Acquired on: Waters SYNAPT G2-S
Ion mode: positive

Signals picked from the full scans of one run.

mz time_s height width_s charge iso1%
167.912 494 1.3e2 22 - -
230.142 496 3.7e2 9 - -
114.965 496 3.1e2 19 - -
172.971 496 2.0e2 18 - -
118.026 497 4.0e2 17 - -
251.019 497 3.9e2 18 - -
142.961 497 3.5e2 35 - -
153.086 497 2.8e2 7 - -
261.130 497 2.5e2 20 - -
165.087 497 1.0e2 10 - -
91.048 499 2.1e2 8 - -
208.940 499 1.9e2 21 - -
240.090 499 1.6e2 27 - -
343.176 499 1.5e2 14 - -
90.971 499 1.2e2 12 - -
124.081 500 3.3e2 8 - -
357.177 500 2.5e2 16 - -
269.102 500 2.3e2 14 - -
105.947 500 1.8e2 24 - -
176.926 500 1.6e2 25 - -
255.156 501 3.9e2 8 - -
269.099 501 2.8e2 10 - -
159.113 501 2.3e2 11 - -
192.940 501 2.1e2 9 - -
281.100 501 1.6e2 17 - -
127.974 501 1.5e2 25 - -
245.894 501 1.4e2 10 - -
157.075 502 1.3e2 13 - -
284.293 502 9.7e1 12 - -
179.061 503 2.9e2 12 - -
197.126 503 2.4e2 14 - -
163.108 503 2.1e2 16 - -
157.998 503 1.6e2 25 - -
258.885 503 1.4e2 9 - -
273.111 503 1.4e2 10 - -
118.059 506 3.8e2 11 - -
219.051 506 3.4e2 10 - -
217.953 506 2.2e2 10 - -
192.140 506 2.0e2 11 - -
253.140 506 1.7e2 23 - -
274.175 506 1.1e2 15 - -
138.984 508 3.1e2 11 - -
227.124 508 2.4e2 12 - -
97.956 508 2.3e2 16 - -
109.095 508 2.2e2 11 - -
243.119 508 1.1e2 13 - -
195.097 509 2.6e2 5 - -
111.962 509 2.6e2 19 - -
231.120 509 2.5e2 13 - -
284.239 509 2.0e2 20 - -
317.052 509 1.9e2 13 - -
163.071 510 4.5e2 7 - -
215.035 510 1.5e2 16 - -
133.097 510 1.4e2 13 - -
267.158 510 1.3e2 19 - -
151.106 510 1.2e2 21 - -
258.054 512 3.2e2 8 - -
135.075 512 1.6e2 11 - -
218.106 512 1.5e2 11 - -
263.163 512 1.4e2 13 - -
102.947 512 1.1e2 17 - -
137.959 513 3.6e2 6 - -
236.167 513 3.4e2 6 - -
118.080 513 1.8e2 22 - -
161.055 513 1.7e2 25 - -
197.112 513 1.1e2 12 - -
287.184 514 2.5e2 9 - -
101.933 514 1.7e2 18 - -
97.985 514 1.5e2 19 - -
216.099 514 1.2e2 7 - -
268.911 515 4.1e2 13 - -
172.989 515 3.9e2 6 - -
94.959 515 3.0e2 14 - -
251.125 515 2.4e2 10 - -
241.882 515 1.9e2 11 - -
192.096 515 1.7e2 4 - -
265.141 516 3.6e2 15 - -
157.079 516 3.3e2 10 - -
172.973 516 1.7e2 11 - -
112.960 516 1.2e2 9 - -
253.030 519 1.8e2 21 - -
127.026 520 4.5e2 27 - -
139.033 520 4.4e2 19 - -
182.187 520 2.4e2 28 - -
151.917 520 2.1e2 15 - -
146.976 520 1.7e2 11 - -
119.081 520 1.2e2 12 - -
174.123 521 2.9e2 19 - -
179.061 521 2.8e2 15 - -
216.127 521 2.4e2 13 - -
114.086 521 1.3e2 5 - -
109.963 521 1.2e2 24 - -
232.888 521 1.1e2 12 - -
302.082 523 2.1e2 9 - -
261.129 523 2.0e2 15 - -
158.092 523 1.9e2 14 - -
117.954 523 1.9e2 18 - -
174.145 524 3.0e2 29 - -
181.104 524 2.2e2 32 - -
77.032 524 1.3e2 10 - -
269.137 525 4.5e2 9 - -
199.146 525 2.7e2 16 - -
179.085 525 1.9e2 24 - -
358.177 525 1.6e2 13 - -
176.925 525 1.3e2 8 - -
237.169 525 1.2e2 12 - -
255.156 527 2.6e2 12 - -
268.018 527 1.6e2 13 - -
105.947 527 1.2e2 8 - -
329.158 528 3.4e2 9 - -
101.053 528 3.2e2 11 - -
296.014 528 2.4e2 19 - -
170.092 528 2.0e2 15 - -
222.956 528 1.6e2 27 - -
165.985 528 1.6e2 17 - -
177.127 528 1.5e2 11 - -
121.040 528 1.5e2 20 - -
339.164 528 1.3e2 13 - -
217.952 531 2.7e2 19 - -
97.955 531 2.0e2 10 - -
446.114 531 1.6e2 13 - -
281.053 533 4.4e2 18 - -
179.066 533 2.4e2 34 - -
140.991 533 2.4e2 19 - -
236.938 533 2.4e2 24 - -
218.152 533 2.3e2 13 - -
201.108 533 2.3e2 16 - -
126.967 534 4.1e2 10 - -
269.059 534 2.7e2 19 - -
123.075 534 2.1e2 16 - -
346.003 534 1.3e2 15 - -
429.250 535 2.8e2 20 - -
161.073 537 3.5e2 15 - -
104.003 537 3.1e2 9 - -
223.091 537 1.9e2 6 - -
213.144 537 1.9e2 11 - -
152.054 537 1.5e2 16 - -
176.927 537 1.1e2 14 - -
282.038 538 2.0e2 18 - -
187.000 538 1.8e2 13 - -
92.960 538 1.7e2 80 - -
293.175 538 1.5e2 18 - -
157.079 539 3.9e2 34 - -
191.099 539 2.7e2 16 - -
357.174 539 2.7e2 5 - -
143.953 539 2.2e2 9 - -
255.120 539 1.8e2 8 - -
135.075 539 1.6e2 26 - -
105.947 539 1.6e2 19 - -
247.891 539 1.5e2 22 - -
366.147 539 1.5e2 9 - -
163.107 540 2.3e2 12 - -
172.129 540 2.0e2 40 - -
255.155 540 2.0e2 13 - -
156.886 540 1.9e2 23 - -
218.106 540 1.7e2 24 - -
944.384 540 1.2e2 7 - -
192.944 542 3.5e2 7 - -
111.038 542 2.6e2 15 - -
213.110 542 2.3e2 6 - -
117.954 542 2.0e2 14 - -
189.086 542 1.6e2 14 - -
147.074 542 1.3e2 13 - -
138.982 544 2.6e2 14 - -
172.973 544 2.5e2 24 - -
97.985 544 2.4e2 10 - -
265.141 544 1.4e2 10 - -
253.142 544 1.3e2 9 - -
471.232 545 3.0e2 9 - -
329.196 546 2.9e2 7 - -
269.138 546 2.4e2 13 - -
133.096 546 2.3e2 36 - -
195.097 546 2.2e2 6 - -
261.146 546 1.6e2 11 - -
184.882 547 4.1e2 4 - -
191.937 547 3.1e2 14 - -
140.988 547 2.3e2 31 - -
257.133 547 2.1e2 8 - -
158.957 547 2.0e2 18 - -
218.864 547 1.4e2 13 - -
127.972 547 1.3e2 24 - -
251.125 547 1.1e2 5 - -
201.885 548 2.9e2 14 - -
302.081 548 2.2e2 15 - -
277.143 548 1.7e2 14 - -
281.139 548 1.3e2 8 - -
225.109 549 2.6e2 7 - -
145.096 549 2.3e2 6 - -
185.111 549 2.1e2 19 - -
182.186 549 1.8e2 8 - -
158.092 549 1.6e2 16 - -
274.174 549 1.1e2 11 - -
309.209 550 3.0e2 15 - -
159.075 550 2.7e2 5 - -
124.958 550 2.6e2 31 - -
209.150 550 2.0e2 11 - -
102.947 550 1.8e2 4 - -
241.070 550 1.8e2 9 - -
301.201 551 3.3e2 12 - -
359.207 551 3.2e2 8 - -
